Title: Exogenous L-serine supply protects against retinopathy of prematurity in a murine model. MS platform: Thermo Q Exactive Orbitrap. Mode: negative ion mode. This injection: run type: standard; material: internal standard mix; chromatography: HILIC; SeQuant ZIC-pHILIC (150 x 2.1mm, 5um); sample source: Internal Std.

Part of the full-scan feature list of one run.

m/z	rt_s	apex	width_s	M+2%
84.019	1382	1.1e4	12	-
146.044	1382	1.0e4	11	-
114.900	1382	8.4e3	141	-
176.928	1385	1.0e4	14	-
278.880	1385	8.3e3	52	-
94.996	1386	4.2e4	11	-
150.946	1386	6.8e3	113	-
232.895	1389	6.3e3	8	-
76.956	1390	1.4e4	25	-
149.045	1390	6.5e3	11	-
172.915	1392	3.0e4	33	-
272.882	1392	1.5e4	246	-
332.851	1392	6.5e3	46	-
238.888	1393	9.3e3	130	-
262.903	1393	7.9e3	68	-
172.998	1395	2.3e4	11	-
136.935	1395	1.5e4	40	-
121.020	1399	6.9e3	50	-
344.852	1399	6.8e3	12	-
250.905	1402	1.7e4	253	-
159.113	1403	1.6e4	25	-
204.938	1403	7.0e3	80	-
274.879	1403	6.2e3	26	-
338.859	1404	9.8e3	97	-
119.039	1406	1.5e4	8	-
161.045	1407	6.8e3	32	-
84.454	1407	6.5e3	50	-
192.902	1411	1.1e4	202	-
149.046	1411	7.5e3	14	-
121.020	1412	7.9e3	5	-
172.928	1414	1.7e4	117	-
176.928	1415	1.7e4	30	-
76.957	1415	1.5e4	30	-
118.941	1417	6.9e3	75	-
154.912	1418	1.1e4	10	-
232.895	1418	6.8e3	125	-
278.892	1419	7.1e3	18	-
154.982	1421	1.4e4	31	-
95.984	1421	1.0e4	41	-
238.900	1422	1.3e4	142	-
173.961	1422	8.0e3	32	-
136.935	1424	1.8e4	36	-
313.930	1425	1.5e4	209	-
172.997	1429	2.9e4	29	-
176.928	1429	1.5e4	26	-
149.046	1429	9.2e3	10	-
121.020	1430	6.6e3	19	-
118.993	1433	1.5e4	14	-
131.035	1435	2.3e4	58	-
172.916	1437	3.4e4	17	-
84.454	1437	6.8e3	40	-
136.935	1443	1.7e4	10	-
154.912	1444	1.5e4	32	-
146.985	1446	6.5e3	16	-
136.935	1451	1.8e4	10	-
171.066	1454	1.8e4	85	-
118.993	1454	1.4e4	22	-
119.024	1454	7.1e3	11	-
172.998	1458	3.0e4	8	-
74.993	1459	3.3e4	104	-
136.935	1459	2.0e4	32	-
154.980	1459	1.7e4	103	-
119.039	1459	1.6e4	88	-
76.981	1459	1.5e4	103	-
147.066	1459	1.4e4	21	-
172.915	1464	3.1e4	8	-
147.066	1465	1.5e4	26	-
84.455	1465	6.2e3	45	-
92.024	1466	2.5e4	33	-
121.039	1466	1.6e4	67	-
146.035	1466	1.1e4	21	-
138.066	1466	1.0e4	44	-
117.019	1466	6.1e3	16	-
74.993	1469	3.6e4	19	-
121.020	1469	8.0e3	47	-
110.035	1470	2.3e4	93	-
175.061	1470	1.7e4	36	-
186.077	1470	1.5e4	145	-
116.024	1470	1.0e4	18	-
145.051	1472	3.9e4	145	-
149.046	1472	1.3e4	55	-
198.077	1472	7.8e3	40	-
173.082	1472	7.0e3	47	-
179.982	1472	6.1e3	247	-
172.998	1476	3.2e4	12	-
147.011	1477	6.4e3	51	-
196.935	1479	9.5e3	27	-
76.981	1481	1.4e4	18	-
99.019	1483	8.5e3	91	-
173.046	1483	8.4e3	45	-
175.061	1484	1.4e4	29	-
172.928	1487	1.2e4	156	-
159.066	1492	1.9e4	40	-
123.055	1492	1.7e4	151	-
202.072	1492	1.4e4	141	-
111.055	1492	7.3e3	51	-
274.880	1492	7.1e3	45	-
93.008	1492	6.5e3	51	-
191.056	1492	6.3e3	56	-
91.029	1494	4.2e4	145	-
131.035	1494	3.9e4	136	-
133.051	1494	2.0e4	99	-
162.066	1494	1.5e4	71	-
187.061	1494	1.1e4	92	-
161.046	1494	1.0e4	8	-
216.088	1494	9.5e3	19	-
121.020	1497	7.9e3	15	-
172.916	1502	3.6e4	19	-
118.992	1502	1.6e4	19	-
121.020	1502	7.5e3	7	-
180.990	1502	6.6e3	121	-
173.961	1505	9.1e3	52	-
84.454	1508	7.7e3	17	-
157.942	1510	6.3e3	102	-
74.993	1512	3.2e4	7	-
204.088	1512	6.4e3	122	-
119.039	1513	1.6e4	81	-
196.935	1513	1.0e4	65	-
107.024	1514	1.5e4	29	-
216.921	1514	1.3e4	121	-
172.062	1514	1.0e4	141	-
358.837	1514	6.6e3	19	-
118.040	1516	2.0e4	145	-
175.061	1516	1.6e4	26	-
121.020	1516	7.0e3	77	-
193.072	1516	6.9e3	75	-
172.916	1517	3.7e4	11	-
222.914	1517	2.2e4	157	-
172.999	1517	1.9e4	7	-
154.912	1517	1.7e4	11	-
154.982	1517	9.8e3	7	-
76.981	1519	1.4e4	7	-
146.071	1521	7.5e3	117	-
137.026	1524	2.4e4	689	-
120.019	1527	3.9e4	192	-
161.046	1527	1.0e4	12	-
135.055	1527	6.8e3	15	-
163.061	1528	3.8e4	145	-
134.035	1528	2.9e4	144	-
157.051	1528	1.9e4	140	-
105.045	1528	1.9e4	151	-
149.046	1528	1.5e4	11	-
119.024	1528	1.1e4	112	-
265.147	1528	8.2e3	18	-
78.363	1528	7.9e3	21	-
108.038	1528	6.5e3	34	-
154.911	1531	1.8e4	11	-
118.992	1531	1.6e4	10	-
76.956	1531	1.6e4	10	-
327.179	1531	6.4e3	83	-
258.881	1532	1.4e4	42	-
136.935	1536	2.3e4	95	-
172.997	1538	3.7e4	64	-
76.981	1538	1.6e4	52	-
175.960	1540	7.5e3	66	-
75.993	1540	6.8e3	34	-
172.999	1542	3.1e4	12	-
154.912	1542	1.9e4	16	-
183.999	1542	6.2e3	262	-
108.055	1543	7.0e3	31	-
121.051	1545	3.3e4	137	-
176.928	1545	2.6e4	142	-
175.061	1545	1.6e4	30	-
149.046	1545	1.2e4	25	-
172.916	1546	3.9e4	15	-
118.992	1546	1.5e4	11	-
76.957	1546	1.5e4	15	-
499.149	1547	7.5e3	60	-
191.093	1547	6.4e3	110	-
84.454	1550	7.1e3	29	-
154.981	1551	1.9e4	68	-
221.806	1553	6.5e3	61	-
216.921	1557	1.5e4	35	-
298.155	1557	1.1e4	152	-
189.077	1558	1.6e4	46	-
172.915	1560	4.0e4	23	-
76.956	1560	1.6e4	30	-
78.363	1560	7.1e3	63	-
150.066	1561	1.9e4	185	-
132.866	1561	1.6e4	8	-
140.045	1561	8.4e3	37	-
174.066	1561	6.3e3	72	-
166.061	1564	9.3e3	53	-
148.050	1565	3.7e4	147	-
136.050	1565	3.3e4	130	-
130.040	1565	1.9e4	144	-
218.975	1565	1.6e4	138	-
149.046	1565	1.4e4	14	-
160.050	1565	1.2e4	75	-
196.935	1565	1.0e4	22	-
120.055	1566	2.2e4	144	-
188.057	1566	7.7e3	27	-
138.030	1566	7.3e3	18	-
201.077	1568	7.2e3	29	-
190.072	1569	1.1e4	49	-
179.056	1569	7.5e3	41	-
78.364	1569	7.2e3	49	-
133.039	1570	9.1e3	70	-
120.019	1572	4.1e4	52	-
172.916	1572	3.8e4	15	-
